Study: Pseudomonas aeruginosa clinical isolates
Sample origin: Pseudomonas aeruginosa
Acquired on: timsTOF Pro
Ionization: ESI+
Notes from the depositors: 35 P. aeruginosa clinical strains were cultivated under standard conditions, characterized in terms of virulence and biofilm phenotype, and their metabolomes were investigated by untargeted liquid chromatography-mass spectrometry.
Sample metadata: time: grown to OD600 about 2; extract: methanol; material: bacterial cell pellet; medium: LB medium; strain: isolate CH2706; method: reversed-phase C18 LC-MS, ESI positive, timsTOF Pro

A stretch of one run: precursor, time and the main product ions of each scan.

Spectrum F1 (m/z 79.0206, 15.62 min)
strong (>30%): 62.9890 63.9974
medium (5-30%): 46.9939 48.9731 60.4808 61.0106 64.9687 79.0207
weak (<5%): 63.4504 65.0012

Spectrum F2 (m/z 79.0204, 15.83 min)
strong (>30%): 63.9973
medium (5-30%): 46.9943 61.0101 62.0180 62.9894 79.0216
weak (<5%): 64.9979

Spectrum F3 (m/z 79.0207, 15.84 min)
strong (>30%): 63.9972 79.0213
medium (5-30%): 48.9742 61.0103 62.0167 62.9906 64.9962 74.4837

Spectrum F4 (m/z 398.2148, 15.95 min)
strong (>30%): 81.0181 94.0272
medium (5-30%): 95.0338 112.0772 122.0608 150.0883 164.1065 165.1130 194.1157 222.1256

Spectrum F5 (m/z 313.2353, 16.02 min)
strong (>30%): 313.2361
medium (5-30%): 80.9465 81.0314 84.0451 136.9283 141.1285 146.0580 157.1314 231.1375 243.2091

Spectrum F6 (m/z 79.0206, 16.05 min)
strong (>30%): 63.9974
medium (5-30%): 51.4760 61.0095 62.0182 79.0204
weak (<5%): 46.9936 61.4091 65.0005 72.9365

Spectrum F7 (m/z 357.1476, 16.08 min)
strong (>30%): 357.1462
medium (5-30%): 90.9747 107.0835 121.0878 125.0960 130.0857 141.1100 143.1092 176.0787 179.0940

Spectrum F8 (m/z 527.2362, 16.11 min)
strong (>30%): 198.9726 527.2327
medium (5-30%): 124.9384 154.1249 176.9944 195.1777 216.9244 216.9830 238.2564 435.1901

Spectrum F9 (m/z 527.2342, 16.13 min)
strong (>30%): 527.2350
medium (5-30%): 89.0578 124.9378 136.0615 191.0770 198.9749 216.9878 241.0823 296.9901 483.1091

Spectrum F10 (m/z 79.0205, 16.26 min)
strong (>30%): 63.9972 79.0206
medium (5-30%): 46.9948 61.0106 62.0183
weak (<5%): 48.9741

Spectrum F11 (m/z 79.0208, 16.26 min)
strong (>30%): 63.9970 79.0212
medium (5-30%): 46.9943 51.4773 61.0105 62.0195
weak (<5%): 45.2746 62.9896 64.3012 74.4850

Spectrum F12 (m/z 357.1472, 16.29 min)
strong (>30%): 357.1467
medium (5-30%): 62.9892 77.0040 80.9465 81.9592 82.0264 83.0854 201.9287 267.0401 275.1973

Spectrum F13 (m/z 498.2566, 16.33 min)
strong (>30%): 124.9375 167.9794 498.2574
medium (5-30%): 101.0055 116.1183 184.0775 256.9623 287.0579 456.2137 457.2043

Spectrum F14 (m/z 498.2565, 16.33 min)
strong (>30%): 124.9374 498.2547
medium (5-30%): 130.9815 137.1372 167.9798 205.1934 226.9524 262.0699 308.8579 496.4903

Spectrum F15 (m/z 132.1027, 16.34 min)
strong (>30%): 86.0964
medium (5-30%): 45.0335 69.0695 70.0649

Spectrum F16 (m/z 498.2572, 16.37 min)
strong (>30%): 124.9388 498.2570
medium (5-30%): 142.9473 164.0053 167.9835 185.9891 190.1211 226.9512 250.0862 455.2138

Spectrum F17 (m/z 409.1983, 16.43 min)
strong (>30%): 84.0798 409.2002
medium (5-30%): 80.9470 82.9441 101.0621 156.9508 211.1265 220.9356 319.1805 343.2232

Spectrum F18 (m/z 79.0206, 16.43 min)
strong (>30%): 63.9976
medium (5-30%): 62.9896 77.0383 79.0200

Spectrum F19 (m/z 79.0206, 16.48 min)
strong (>30%): 63.9974
medium (5-30%): 46.9946 48.9726 61.0097 62.0189 62.0340 62.9892 79.0204

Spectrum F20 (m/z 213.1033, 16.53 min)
strong (>30%): 169.0747 198.0794 213.1031
medium (5-30%): 86.0948 142.0625 143.0620 144.0667 168.0679 170.0831 180.0533

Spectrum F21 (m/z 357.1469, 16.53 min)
strong (>30%): 357.1477
medium (5-30%): 59.0611 61.0110 85.0094 136.0601 156.9586 162.0237 220.9353 231.0593 321.2001

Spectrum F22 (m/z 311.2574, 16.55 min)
strong (>30%): 91.0548
medium (5-30%): 149.0228 155.1407 159.0678 167.0733 172.0728 183.0692 184.0750 196.0761 210.0897

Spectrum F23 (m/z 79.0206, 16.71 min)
strong (>30%): 63.9974
medium (5-30%): 48.9738 69.7607 79.0199

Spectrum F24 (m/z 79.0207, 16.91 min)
strong (>30%): 63.9977 79.0212
medium (5-30%): 60.4818 61.0101
weak (<5%): 48.9727 51.4747 64.9978 65.4789

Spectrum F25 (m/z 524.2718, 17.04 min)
strong (>30%): 124.9377 463.2175 524.2706
medium (5-30%): 71.0839 99.0665 136.9096 167.9792 464.2155 467.2083 473.1773

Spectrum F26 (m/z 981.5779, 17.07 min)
strong (>30%): 459.2482 502.2905
medium (5-30%): 145.9993 195.0021 441.2382 460.2521 503.2935 504.2946 981.5782
weak (<5%): 461.2542

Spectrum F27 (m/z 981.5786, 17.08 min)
strong (>30%): 502.2915
medium (5-30%): 120.9666 136.9342 339.2901 441.2364 459.2481 460.2507 503.2941
weak (<5%): 69.0698 195.0044

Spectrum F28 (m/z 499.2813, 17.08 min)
strong (>30%): 69.0683 136.9310 457.2022 459.2477
medium (5-30%): 83.0863 192.9582 321.2083 339.2892 441.2394 475.2133

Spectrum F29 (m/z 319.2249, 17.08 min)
strong (>30%): 319.2223
medium (5-30%): 130.0699 211.9169 241.2136

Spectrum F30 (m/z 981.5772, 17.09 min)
strong (>30%): 502.2899
medium (5-30%): 120.9659 195.0024 459.2473 503.2934
weak (<5%): 69.0688 97.1013 339.2911 441.2381 504.3001

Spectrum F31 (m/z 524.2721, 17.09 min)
strong (>30%): 124.9390 463.2196 524.2708
medium (5-30%): 67.0541 110.0229 167.9797 185.9932 186.1273 202.0239 464.2188

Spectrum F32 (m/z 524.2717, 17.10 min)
strong (>30%): 124.9375 167.9792 463.2186 524.2715
medium (5-30%): 158.0605 175.0421 267.1329 298.8195 312.2337 464.2254

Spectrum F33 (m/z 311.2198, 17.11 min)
strong (>30%): 79.0532 83.0109 118.9201 135.0894 145.1046 285.1391 311.2207
medium (5-30%): 87.0255 128.0930 172.0749

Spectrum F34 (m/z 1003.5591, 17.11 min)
strong (>30%): 463.2194 524.2709
medium (5-30%): 167.9794 459.2473 464.2252 502.2916 525.2734 526.2830 1003.5577
weak (<5%): 460.2527

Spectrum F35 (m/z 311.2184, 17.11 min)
strong (>30%): 71.0850 83.0840 86.0938 101.0602 106.9507 115.0535 119.0860 125.0784 158.1920 229.1189

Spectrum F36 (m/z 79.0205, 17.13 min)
strong (>30%): 63.9972 79.0210
medium (5-30%): 61.0087 62.9897
weak (<5%): 46.9933 64.6604

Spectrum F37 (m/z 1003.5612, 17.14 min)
strong (>30%): 124.9375 524.2728
medium (5-30%): 111.0412 145.9959 167.9793 244.1258 463.2180 502.2972 525.2742 529.9028

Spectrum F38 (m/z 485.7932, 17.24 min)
strong (>30%): 179.0040 222.9705 485.7883
medium (5-30%): 87.0446 90.9772 153.0503 162.9449 249.9844 332.1760 423.2227

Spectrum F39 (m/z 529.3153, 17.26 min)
strong (>30%): 529.3163
medium (5-30%): 136.0620 156.9550 219.1343 258.8630 271.1462 365.1431 391.1990 406.8393 459.8476

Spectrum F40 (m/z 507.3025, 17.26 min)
strong (>30%): 507.3043
medium (5-30%): 68.0230 117.0708 133.0847 222.1322 271.1566 317.1230 371.1663 372.1638 391.1981

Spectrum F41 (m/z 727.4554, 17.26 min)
strong (>30%): 727.4540
medium (5-30%): 154.1215 164.0109 177.0468 198.1226 262.1029 293.0659 319.1688 559.1796 641.3446

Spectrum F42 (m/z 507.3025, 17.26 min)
strong (>30%): 507.3061
medium (5-30%): 71.0721 71.0847 121.0624 177.1133 194.1180 253.1812 313.0308 371.1622 372.1689

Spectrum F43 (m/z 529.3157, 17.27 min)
strong (>30%): 529.3172
medium (5-30%): 57.0690 69.0710 85.1000 93.0701 136.0609 165.0902 228.1380 229.1591 371.1625

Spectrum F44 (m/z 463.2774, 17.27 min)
strong (>30%): 463.2775
medium (5-30%): 57.0691 73.0634 77.0372 87.0499 98.0366 133.0861 218.1657 293.1711 371.1537

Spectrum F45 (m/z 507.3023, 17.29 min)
strong (>30%): 507.3031
medium (5-30%): 59.0469 127.1497 133.0866 136.0627 136.0894 155.1028 176.0683 184.1014 371.1579

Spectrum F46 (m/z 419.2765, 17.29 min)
strong (>30%): 419.2754
medium (5-30%): 112.0478 150.0282 155.0679 156.0750 167.0899 216.9266 267.1205 293.1342 373.2886

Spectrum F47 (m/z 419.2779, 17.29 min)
strong (>30%): 419.2783
medium (5-30%): 71.0850 85.0989 90.9775 105.0452 121.0575 121.0651 166.0922 228.0934 284.2664

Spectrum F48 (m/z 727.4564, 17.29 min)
strong (>30%): 727.4585
medium (5-30%): 82.9453 112.0505 120.9648 127.0364 128.9550 143.0655 158.9639 636.7371 641.3387

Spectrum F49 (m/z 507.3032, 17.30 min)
strong (>30%): 371.1629 507.3032
medium (5-30%): 85.1003 86.0890 95.0491 136.0773 177.1133 182.9035 209.9681 496.0838

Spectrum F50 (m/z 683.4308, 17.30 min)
strong (>30%): 683.4323
medium (5-30%): 53.0006 83.0098 84.0450 98.0980 140.0787 156.0735 312.0420 478.1607 640.3965

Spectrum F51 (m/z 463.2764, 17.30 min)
strong (>30%): 463.2780
medium (5-30%): 80.0549 89.0609 95.0859 101.0021 111.0405 186.0839 199.0935 235.0956 382.9760

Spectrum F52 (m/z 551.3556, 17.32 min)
strong (>30%): 551.3564
medium (5-30%): 52.9986 80.0539 98.0334 111.0411 116.0694 127.0345 184.9808 271.1499 332.2299

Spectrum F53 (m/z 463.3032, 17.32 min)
strong (>30%): 463.3035
medium (5-30%): 142.0759 377.2024 461.5302
weak (<5%): 59.0492 89.0594 128.0067 132.1059 184.1056 412.7279

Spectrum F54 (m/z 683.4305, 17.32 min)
strong (>30%): 683.4341
medium (5-30%): 85.1000 90.9759 127.0355 135.0027 142.0589 171.0620 373.1922 485.0909 555.4463

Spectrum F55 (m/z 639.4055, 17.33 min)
strong (>30%): 639.4078
medium (5-30%): 84.0795 98.0355 120.0035 141.0501 184.1076 215.0857 459.0415 553.3006 554.2980

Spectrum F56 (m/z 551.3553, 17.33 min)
strong (>30%): 551.3541
medium (5-30%): 68.0241 85.1001 89.0580 98.0347 111.0420 127.0366 156.9533 192.1010 200.0912

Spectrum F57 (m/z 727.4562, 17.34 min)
strong (>30%): 727.4575
medium (5-30%): 52.9993 125.0571 142.0617 155.0674 490.2133
weak (<5%): 98.0351 111.0412 183.0984 546.7682

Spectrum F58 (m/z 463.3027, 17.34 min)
strong (>30%): 463.3029
medium (5-30%): 57.0705 88.0498 177.1110 193.0380 362.3005 382.1312
weak (<5%): 112.0507 127.0050 133.0876

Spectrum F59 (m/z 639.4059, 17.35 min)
strong (>30%): 639.4055
medium (5-30%): 111.0417 184.0756 199.0920 233.1330 331.2294
weak (<5%): 127.0364 128.0432 309.1802 467.2413

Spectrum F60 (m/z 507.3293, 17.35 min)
strong (>30%): 507.3286
medium (5-30%): 72.0791 83.0103 186.0888 365.1431 371.1631 421.2191 429.3174 439.0971
weak (<5%): 98.0300

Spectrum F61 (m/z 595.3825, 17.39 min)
strong (>30%): 595.3812
medium (5-30%): 57.0694 142.0594 215.0840 509.2818
weak (<5%): 98.0348 129.0693 155.0670 210.1115 223.1406

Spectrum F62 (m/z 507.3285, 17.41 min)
strong (>30%): 507.3288
medium (5-30%): 83.0094 133.0843
weak (<5%): 112.0491 131.0849 144.0760 164.0569 171.0637 288.1506 394.1660

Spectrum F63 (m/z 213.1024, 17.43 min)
strong (>30%): 169.0781 213.1042
medium (5-30%): 71.0689 116.0494 127.0422 144.0822 153.0451 155.0659 170.0852 198.0791

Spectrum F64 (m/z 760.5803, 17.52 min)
strong (>30%): 184.0737
medium (5-30%): 86.0966 125.0023
weak (<5%): 80.9466 135.0040 141.0712 166.0618 224.9156 354.8967 760.5806

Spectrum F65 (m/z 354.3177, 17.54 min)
strong (>30%): 61.0101
medium (5-30%): 81.0200 83.0838 85.0461 89.0400 101.0402 107.0534 113.0774 192.0986 245.2294

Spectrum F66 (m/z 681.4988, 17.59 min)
strong (>30%): 81.0179 165.1126 194.1148
medium (5-30%): 150.0904 166.1176 193.1078 195.1183 210.1087 306.2400 352.2480

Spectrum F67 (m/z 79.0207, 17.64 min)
strong (>30%): 63.9969 79.0209
medium (5-30%): 48.9740 61.0110
weak (<5%): 77.0372

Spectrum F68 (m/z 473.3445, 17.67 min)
strong (>30%): 473.3441
medium (5-30%): 215.9516 222.1467 289.1542 306.8667 310.3119 333.0618 350.1710 416.2372 421.3044

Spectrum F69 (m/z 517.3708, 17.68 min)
strong (>30%): 517.3713
medium (5-30%): 58.0738 71.0837 164.9208 184.9803 189.1062 444.2635 501.2853
weak (<5%): 162.0200 195.0903

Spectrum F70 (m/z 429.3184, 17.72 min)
strong (>30%): 429.3196
medium (5-30%): 57.0706 90.9775 158.9660 165.1118 166.0522 175.0360 214.9184 224.9422 410.2826

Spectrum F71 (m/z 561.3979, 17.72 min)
strong (>30%): 561.3945
medium (5-30%): 90.9781 113.0596 156.9551 162.0510 164.9230 288.9202 316.1914
weak (<5%): 119.0850 216.9223

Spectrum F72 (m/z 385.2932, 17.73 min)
strong (>30%): 385.2928
medium (5-30%): 70.0660 90.9775 112.9953 133.0337 140.0641 161.9902 185.0768 258.2250 355.1858

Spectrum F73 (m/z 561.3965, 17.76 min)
strong (>30%): 561.3928
medium (5-30%): 90.9761 96.9948 153.0027 161.0697 202.1204 243.1209 261.1298 319.1968 392.8264

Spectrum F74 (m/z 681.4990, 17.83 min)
strong (>30%): 81.0184 165.1129 194.1155
medium (5-30%): 94.0268 150.0895 164.1042 166.1168 193.1069 195.1187 210.1095

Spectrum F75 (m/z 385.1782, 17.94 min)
strong (>30%): 385.1803
medium (5-30%): 67.0530 95.0843 186.1291 324.1475
weak (<5%): 70.0657 136.9300

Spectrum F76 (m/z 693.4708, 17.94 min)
strong (>30%): 693.4724
medium (5-30%): 56.0566 82.9459 87.0546 90.9752 109.1075 135.0012 364.8168 512.8841 550.4892

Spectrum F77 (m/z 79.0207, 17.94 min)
strong (>30%): 63.9973 79.0204
medium (5-30%): 46.9937 61.0098

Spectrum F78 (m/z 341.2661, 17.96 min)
strong (>30%): 341.2663
medium (5-30%): 57.0706 80.9492 90.9763 91.0539 101.0237 105.0710 176.1174 181.0882

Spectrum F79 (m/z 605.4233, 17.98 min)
strong (>30%): 605.4219
medium (5-30%): 67.0552 82.9480 92.0572 150.1006 162.9425 237.1205 438.9777
weak (<5%): 64.9772 120.0778

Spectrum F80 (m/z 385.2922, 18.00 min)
strong (>30%): 385.2937
weak (<5%): 70.0637 82.9438 83.0867 98.9836 135.1155 220.2072 224.9440 307.2329 369.2841

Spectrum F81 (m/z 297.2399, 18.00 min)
strong (>30%): 74.0986 79.0532 89.0603 119.0357 123.0433 181.0833 214.9348 235.2412 256.0865 297.2429

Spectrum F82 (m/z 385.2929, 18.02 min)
strong (>30%): 385.2913
weak (<5%): 55.0545 91.0552 120.0039 150.0991 164.0805 184.9866 227.1242

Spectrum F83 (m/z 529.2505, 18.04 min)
strong (>30%): 198.9733 529.2531
medium (5-30%): 96.9205 124.9381 136.0618 179.9481 216.9844 244.1191 437.1961 437.2137

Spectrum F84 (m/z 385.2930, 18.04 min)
strong (>30%): 385.2941
medium (5-30%): 57.0694 86.0947
weak (<5%): 235.0620 257.1499

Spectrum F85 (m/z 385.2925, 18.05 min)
strong (>30%): 385.2918
medium (5-30%): 67.0529 111.1205 130.0648 164.9248 165.0927 179.9737 343.2018 373.1396
weak (<5%): 319.2255

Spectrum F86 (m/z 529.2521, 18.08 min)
strong (>30%): 198.9741 529.2516
medium (5-30%): 85.1004 124.9374 174.1265 216.9849 265.1645 330.9201 437.2073 455.2149

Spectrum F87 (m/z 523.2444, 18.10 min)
strong (>30%): 523.2433
medium (5-30%): 111.0118 136.9302 139.0805 154.9410 178.1242 194.1145 245.1213 254.9946 521.3390

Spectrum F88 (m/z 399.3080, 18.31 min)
strong (>30%): 399.3102
medium (5-30%): 55.0543 102.9266 106.9544 118.9198 125.0624 137.0748 149.1331 194.1150 234.1185

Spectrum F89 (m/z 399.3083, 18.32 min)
strong (>30%): 399.3069
medium (5-30%): 69.0438 71.0880 81.0170 165.0279 165.1105 173.1127 273.1105 311.2939 312.2939

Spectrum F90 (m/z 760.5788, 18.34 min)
strong (>30%): 184.0744
medium (5-30%): 86.0962 90.9774 125.0000 185.0751 186.0787
weak (<5%): 59.0489 87.1013 226.9509 760.5826

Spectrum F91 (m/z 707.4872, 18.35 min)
strong (>30%): 707.4897
medium (5-30%): 69.0684 90.9784 122.0206 156.9549 164.9857 192.9576 226.9494 262.8973 424.8946

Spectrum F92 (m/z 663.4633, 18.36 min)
strong (>30%): 663.4627
medium (5-30%): 136.0586
weak (<5%): 80.9490 125.0009 135.0044 150.0931 216.9237 336.1523 346.3132 420.8703

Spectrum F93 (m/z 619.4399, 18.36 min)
strong (>30%): 619.4360
medium (5-30%): 70.0657 90.0633 158.0945 232.0891 280.2584 346.8734 437.2424 479.3733 480.3714

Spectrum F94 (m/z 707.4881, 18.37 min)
strong (>30%): 707.4902
medium (5-30%): 67.0530 96.9225 106.9494 149.0235 279.0499 284.8820 301.0390 564.5065 598.8062

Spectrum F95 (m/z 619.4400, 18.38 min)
strong (>30%): 619.4369
medium (5-30%): 81.0690 169.1233 252.1762 479.3724 480.3792
weak (<5%): 93.0706 210.0504 307.1139 377.7682

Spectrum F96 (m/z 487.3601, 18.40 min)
strong (>30%): 487.3599
medium (5-30%): 70.0635 81.0185 90.9776 148.9589 156.9562 216.9233 453.2906
weak (<5%): 136.0636 383.6979

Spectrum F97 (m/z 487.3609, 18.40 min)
strong (>30%): 487.3606
medium (5-30%): 80.9481 90.9762 156.9570 158.9618 194.1153 208.0933 216.9246 328.1771
weak (<5%): 165.1139

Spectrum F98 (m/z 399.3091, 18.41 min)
strong (>30%): 399.3084
medium (5-30%): 53.0394 135.0049 311.2972
weak (<5%): 90.9763 91.0549 127.0773 172.1104 212.1361 346.2049

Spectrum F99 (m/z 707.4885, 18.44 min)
strong (>30%): 707.4888
medium (5-30%): 90.9756 111.0424 158.9641 232.8966 302.8528 304.8535 371.2563 549.8135 658.3791

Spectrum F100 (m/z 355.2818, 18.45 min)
strong (>30%): 355.2820
medium (5-30%): 57.0690 61.0093 62.0121 89.0426 101.0402 113.0786 129.0759 196.1159 220.9337

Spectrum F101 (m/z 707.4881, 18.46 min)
strong (>30%): 707.4904
medium (5-30%): 162.0475 164.9215 194.1116 217.0414 311.0074 355.2914 451.2506 462.8201 586.7490

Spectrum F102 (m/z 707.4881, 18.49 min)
strong (>30%): 707.4897
medium (5-30%): 81.0698 163.0765 174.0233 189.1513 223.1499 255.0763 377.2354 387.1872 566.5194

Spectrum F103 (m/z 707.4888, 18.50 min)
strong (>30%): 707.4893
medium (5-30%): 80.9464 105.0695 128.0617 128.9533 220.9314 309.9063 321.9303 453.2481 496.3950

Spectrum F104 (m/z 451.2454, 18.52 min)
strong (>30%): 451.2451
medium (5-30%): 62.9793 82.9438 89.0607 107.0839 109.1026 119.0870 146.1051 147.1169 156.9536

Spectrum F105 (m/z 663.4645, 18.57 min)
strong (>30%): 663.4647
medium (5-30%): 71.0875 85.0642 111.0423 120.0662 156.9532 165.1145 190.1190 193.0822 521.4564

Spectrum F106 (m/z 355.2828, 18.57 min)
strong (>30%): 61.0101 355.2826
medium (5-30%): 59.0309 69.0712 77.0066 82.9459 89.0402 99.0609 123.1179 129.0756

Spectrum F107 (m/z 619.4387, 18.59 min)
strong (>30%): 619.4372
medium (5-30%): 64.9761 71.0506 156.9550 272.2408 281.0806 305.1373 578.3182 585.8624 586.2897

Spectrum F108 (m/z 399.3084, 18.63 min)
strong (>30%): 399.3083
medium (5-30%): 81.0180 111.0056 210.1080
weak (<5%): 80.9482 118.9184 120.0966 142.0255 172.0770 295.1898

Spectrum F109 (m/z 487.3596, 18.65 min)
strong (>30%): 487.3610
medium (5-30%): 71.0863 80.9477 81.0179 90.9766 98.9832 155.0093 313.2723 314.2757 429.1983

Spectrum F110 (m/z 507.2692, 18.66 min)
strong (>30%): 195.0035 507.2704
medium (5-30%): 57.0692 90.9773 95.0872 174.1295 176.9919 313.2699 314.2773 415.2246

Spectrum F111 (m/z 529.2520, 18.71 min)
strong (>30%): 198.9752 437.2010 529.2486
medium (5-30%): 95.0846 104.9916 109.1029 124.9377 216.9834 339.2924 438.2079

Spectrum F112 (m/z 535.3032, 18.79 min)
strong (>30%): 535.3024
medium (5-30%): 195.0031
weak (<5%): 69.0700 80.9498 120.9644 134.0494 196.0054 339.2978 340.2965 518.2914

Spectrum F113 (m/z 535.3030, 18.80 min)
strong (>30%): 535.3035
medium (5-30%): 195.0034
weak (<5%): 57.0700 66.0074 70.0637 176.9924 196.0093 339.2923 517.2966 533.3951

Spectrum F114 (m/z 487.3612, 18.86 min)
strong (>30%): 313.2743 314.2758 487.3626
medium (5-30%): 58.0647 71.0863 98.9849 123.1161 155.0099 252.1316 290.9178

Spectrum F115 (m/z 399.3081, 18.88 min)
strong (>30%): 399.3086
medium (5-30%): 59.0601 75.0256 80.9481 81.0213 130.0680 179.0673 211.1333 397.3949

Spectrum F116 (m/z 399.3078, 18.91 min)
strong (>30%): 399.3066
medium (5-30%): 90.9773 94.0264 196.9292 197.1276 251.1575 258.0895 295.1994 310.2733 359.2234

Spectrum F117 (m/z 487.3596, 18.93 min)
strong (>30%): 80.9481 313.2725 314.2744 487.3614
medium (5-30%): 72.0435 90.9764 114.0634 156.9538 158.9623 165.1127

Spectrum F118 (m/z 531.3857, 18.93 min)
strong (>30%): 195.0027 531.3870
medium (5-30%): 70.0647 159.1217 190.9280 191.0422 198.9713 248.0644 278.1894 339.2929
